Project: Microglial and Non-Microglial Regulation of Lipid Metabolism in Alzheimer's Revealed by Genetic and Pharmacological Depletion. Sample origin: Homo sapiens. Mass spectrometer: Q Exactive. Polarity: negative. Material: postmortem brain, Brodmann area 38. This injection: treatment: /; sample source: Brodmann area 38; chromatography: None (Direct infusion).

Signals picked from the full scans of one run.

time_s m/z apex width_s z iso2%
87 685.584 5.6e4 6 - -
87 845.638 5.6e4 2 - -
87 573.479 5.5e4 7 - -
87 767.557 5.0e4 3 - -
87 582.373 1.2e5 3 - -
87 721.456 8.2e4 9 - -
87 726.365 7.7e4 9 - -
87 876.928 5.4e4 3 - -
87 830.584 4.6e4 4 - -
88 862.645 8.4e4 3 - -
88 799.530 7.2e4 9 - -
88 603.316 5.6e4 6 - -
88 586.345 4.9e4 4 - -
89 604.860 8.3e4 5 - -
89 721.514 6.8e4 6 - -
89 906.513 4.6e4 5 - -
90 732.475 6.3e4 3 - -
90 868.511 5.9e4 3 - -
91 746.464 5.3e4 3 - -
91 773.545 4.1e4 4 - -
91 806.564 4.0e4 5 - -
92 731.498 6.8e4 7 - -
92 897.540 4.1e4 5 - -
92 752.552 1.5e5 5 - -
92 788.574 1.2e5 6 - -
92 702.509 7.1e4 10 - -
92 699.490 7.0e4 5 - -
92 745.551 7.0e4 4 - -
92 588.274 6.2e4 4 - -
92 646.608 5.7e4 7 - -
92 845.638 5.6e4 3 - -
92 678.618 5.3e4 6 - -
93 678.458 1.4e5 6 - -
93 686.966 7.6e4 6 - -
93 876.579 7.4e4 9 - -
93 814.588 6.3e4 9 - -
93 678.389 5.1e4 5 - -
94 835.171 4.9e4 5 - -
94 731.988 7.2e4 5 - -
94 772.980 7.0e4 5 - -
94 586.345 5.5e4 3 - -
95 857.460 1.0e5 5 - -
95 773.547 9.1e4 5 - -
95 776.936 5.5e4 6 - -
95 578.439 5.2e4 6 - -
95 916.610 3.1e4 3 - -
96 578.341 1.0e5 11 - -
96 738.953 6.2e4 9 - -
96 860.585 6.1e4 6 - -
96 743.535 5.4e4 4 - -
96 665.573 4.1e4 3 - -
96 764.003 1.6e5 2 - -
96 556.311 1.2e5 5 - -
96 696.599 6.8e4 4 - -
96 588.501 6.7e4 7 - -
96 573.479 6.4e4 4 - -
96 723.510 6.4e4 6 - -
96 897.540 6.2e4 5 - -
96 974.823 6.1e4 10 - -
96 568.262 5.7e4 4 - -
96 720.852 5.5e4 4 - -
96 833.869 4.9e4 3 - -
97 701.988 1.4e5 2 - -
97 877.620 1.4e5 9 - -
97 860.934 1.4e5 8 - -
97 630.535 1.4e5 5 - -
97 802.509 9.3e4 13 - -
97 827.512 8.5e4 6 - -
97 686.939 7.0e4 4 - -
97 885.598 5.7e4 4 - -
97 827.557 1.2e5 8 - -
97 824.570 9.1e4 17 - -
99 682.439 8.2e4 16 - -
99 804.560 7.0e4 5 - -
99 760.543 1.3e5 10 - -
99 774.494 7.8e4 3 - -
99 827.545 7.0e4 7 - -
99 795.528 4.5e4 4 - -
100 741.010 1.6e5 4 - -
100 678.458 1.5e5 4 - -
100 581.868 1.5e5 3 - -
100 582.875 1.2e5 6 - -
100 979.556 1.2e5 6 - -
100 788.574 1.1e5 3 - -
100 772.981 1.1e5 7 - -
100 880.600 8.5e4 5 - -
100 651.401 8.5e4 5 - -
100 630.372 8.3e4 9 - -
100 586.309 7.9e4 6 - -
100 700.410 7.4e4 4 - -
100 845.602 7.1e4 6 - -
100 794.498 6.8e4 3 - -
100 678.237 6.8e4 6 - -
100 799.530 6.5e4 6 - -
100 908.529 9.6e4 8 - -
101 915.579 1.4e5 7 - -
101 870.614 1.3e5 8 - -
101 588.488 1.3e5 8 - -
101 759.494 1.2e5 7 - -
101 875.603 1.1e5 9 - -
101 627.554 1.1e5 7 - -
101 726.365 9.9e4 7 - -
101 936.930 9.6e4 6 - -
101 840.524 9.5e4 20 - -
101 903.597 9.3e4 9 - -
101 702.509 9.1e4 8 - -
101 563.518 8.9e4 14 - -
101 721.515 8.4e4 5 - -
101 992.915 8.1e4 13 - -
101 862.646 7.2e4 4 - -
101 814.588 6.7e4 4 - -
101 835.168 5.9e4 6 - -
102 938.824 5.6e4 6 - -
102 918.660 1.5e5 5 1 -
102 726.939 6.5e4 6 - -
102 796.570 6.3e4 5 - -
102 909.631 5.4e4 6 - -
103 607.883 1.3e5 6 - -
103 892.922 6.3e4 4 - -
103 614.751 1.1e5 9 - -
103 798.557 7.8e4 14 - -
103 876.928 4.8e4 7 - -
104 870.467 1.4e5 2 - -
104 905.510 1.4e5 6 - -
104 604.357 1.3e5 2 - -
104 835.578 1.2e5 10 - -
104 586.345 9.8e4 8 - -
104 845.638 8.2e4 8 - -
104 792.509 6.2e4 5 - -
104 810.938 5.6e4 8 - -
105 772.542 1.5e5 8 - -
105 846.541 1.5e5 3 1 -
105 817.528 1.4e5 7 - -
105 822.573 1.2e5 7 - -
105 890.593 1.2e5 5 - -
105 659.543 1.2e5 6 - -
105 942.799 1.2e5 14 - -
105 585.483 1.2e5 9 - -
105 701.989 1.1e5 9 - -
105 783.530 1.1e5 13 - -
105 609.944 9.6e4 4 - -
105 696.600 9.2e4 10 - -
105 565.277 9.1e4 5 - -
105 699.490 8.6e4 15 - -
105 919.665 8.4e4 7 - -
105 743.536 7.5e4 7 - -
105 684.535 7.4e4 13 - -
105 602.514 7.2e4 8 - -
105 723.510 7.0e4 12 - -
105 840.594 4.0e4 4 - -
105 870.550 1.2e5 8 - -
105 681.467 1.0e5 10 - -
105 759.472 9.8e4 9 - -
105 640.340 8.9e4 8 - -
105 818.498 8.9e4 27 - -
105 686.831 8.8e4 3 - -
105 771.528 8.6e4 3 - -
105 731.989 8.0e4 4 - -
106 764.003 9.6e4 5 - -
106 862.587 7.8e4 5 - -
106 844.534 6.6e4 3 - -
106 950.529 1.5e5 5 - -
106 766.563 8.7e4 8 - -
106 870.938 7.1e4 5 - -
106 833.874 6.8e4 7 - -
106 794.497 6.7e4 6 - -
106 604.860 5.9e4 4 - -
106 767.513 5.0e4 8 - -
107 752.542 7.6e4 9 - -
107 716.517 1.6e5 3 - -
107 701.525 1.0e5 7 - -
107 857.460 1.0e5 6 - -
107 751.521 5.2e4 3 - -
108 867.507 1.1e5 10 - -
108 596.385 6.2e4 5 - -
109 975.532 1.1e5 12 - -
109 721.456 9.3e4 6 - -
109 721.515 8.2e4 7 - -
109 718.460 5.5e4 4 - -
110 596.466 1.5e5 3 - -
110 588.488 1.3e5 4 - -
110 795.529 1.3e5 3 - -
110 934.533 1.1e5 8 - -
110 567.530 1.1e5 13 - -
110 746.463 8.1e4 3 - -
110 761.545 7.4e4 7 - -
110 700.410 6.0e4 6 - -
110 792.929 8.9e4 12 - -
110 678.468 6.0e4 5 - -
111 674.478 6.6e4 3 - -
111 896.557 4.2e4 4 - -
112 701.486 1.3e5 11 - -
112 868.595 1.3e5 16 - -
112 908.529 1.1e5 2 - -
112 813.576 1.0e5 3 - -
112 826.933 9.8e4 31 - -
112 578.439 9.5e4 5 - -
112 868.510 9.4e4 12 - -
112 686.851 8.4e4 5 - -
112 596.385 6.8e4 4 - -
